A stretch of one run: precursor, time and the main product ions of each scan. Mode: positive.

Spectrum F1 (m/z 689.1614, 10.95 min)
peakList = [(233.1705,999),(175.1304,934),(157.1187,837),(117.0864,467),(419.2578,354),(291.2122,348),(447.2935,307),(637.4069,302),(115.0693,274),(389.2489,259),(685.4825,256),(186.1202,239),(453.7916,235),(637.4485,229)]

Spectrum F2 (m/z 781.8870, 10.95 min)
peakList = [(117.0864,999),(175.1290,769),(233.1715,434),(157.1194,420),(99.0794,253),(115.0747,239),(291.2114,238),(435.2880,232),(780.1843,212),(302.2056,199),(273.1943,193),(233.0752,188),(133.0837,183),(239.1462,179)]

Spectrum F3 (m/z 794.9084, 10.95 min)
peakList = [(175.1303,999),(157.1199,679),(233.1716,564),(117.0880,412),(115.0725,391),(99.0748,308),(291.2138,305),(215.1599,299),(176.1325,287),(349.2554,269),(465.3415,263),(87.0370,260),(679.4575,224),(505.3340,194)]

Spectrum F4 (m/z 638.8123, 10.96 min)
peakList = [(175.1290,999),(233.1724,979),(157.1172,476),(117.0868,448),(447.2896,409),(491.3161,407),(549.3633,378),(563.3752,339),(621.4161,327),(389.2466,320),(291.2125,258),(607.3912,246),(375.2364,241),(237.1559,213)]

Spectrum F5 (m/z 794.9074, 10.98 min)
peakList = [(175.1302,999),(233.1705,903),(157.1193,628),(117.0858,607),(99.0758,304),(505.3307,255),(291.2195,243),(89.0532,229),(159.1336,209),(87.0380,204),(115.0672,188),(197.1127,168),(118.0901,166),(234.1716,165)]

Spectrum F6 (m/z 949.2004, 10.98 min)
peakList = [(175.1290,999),(117.0866,669),(157.1179,607),(233.1725,543),(949.2057,485),(291.2161,404),(244.1631,377),(186.1187,357),(299.7247,341),(723.4842,324),(331.2289,302),(349.2548,294),(159.1331,291),(215.1646,283)]

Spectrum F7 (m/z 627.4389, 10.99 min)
peakList = [(447.2911,999),(389.2457,907),(621.4139,827),(625.4754,824),(563.3774,710),(233.1699,694),(505.3301,682),(117.0853,496),(157.1182,466),(175.1284,417),(438.2857,347),(291.2145,345),(186.1198,338),(380.2428,326)]

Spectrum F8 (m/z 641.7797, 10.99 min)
peakList = [(175.1293,999),(117.0877,876),(233.1711,841),(389.2448,519),(433.2743,485),(607.4009,480),(115.0722,459),(447.2913,429),(375.2310,360),(186.1219,346),(491.3141,302),(549.3564,290),(157.1205,276),(505.3338,254)]

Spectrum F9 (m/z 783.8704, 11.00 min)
peakList = [(157.1183,999),(117.0871,871),(175.1296,763),(233.1711,539),(115.0705,470),(99.0785,339),(283.1702,328),(291.2093,247),(159.1357,233),(234.1734,207),(215.1542,191),(158.1231,186),(89.0552,180),(487.3279,166)]

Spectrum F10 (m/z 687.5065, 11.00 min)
peakList = [(175.1294,999),(117.0864,833),(233.1713,831),(291.2169,562),(99.0772,438),(157.1203,400),(679.4548,294),(115.0698,289),(463.2862,227),(505.3360,224),(621.4197,215),(685.4760,200),(405.2450,190),(447.2964,187)]

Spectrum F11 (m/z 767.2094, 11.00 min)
peakList = [(175.1279,999),(117.0863,903),(233.1737,602),(157.1186,594),(115.0691,253),(133.0835,214),(407.2917,214),(238.1442,190),(291.2097,184),(176.1326,175),(239.1497,169),(87.0377,165),(362.9187,157),(533.3436,142)]

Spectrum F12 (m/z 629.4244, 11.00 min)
peakList = [(627.4928,999),(629.4296,839),(447.2864,508),(621.4142,441),(505.3332,424),(389.2468,410),(563.3720,319),(313.1978,259),(626.4781,249),(117.0872,242),(233.1674,241),(438.2848,219),(380.2405,201),(175.1268,196)]

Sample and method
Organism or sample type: Mus musculus
Mass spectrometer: maXis
Material: feces
Strain: C57BL/6NHsd
Project: Letrozole Treated Mice Fecal Metabolome
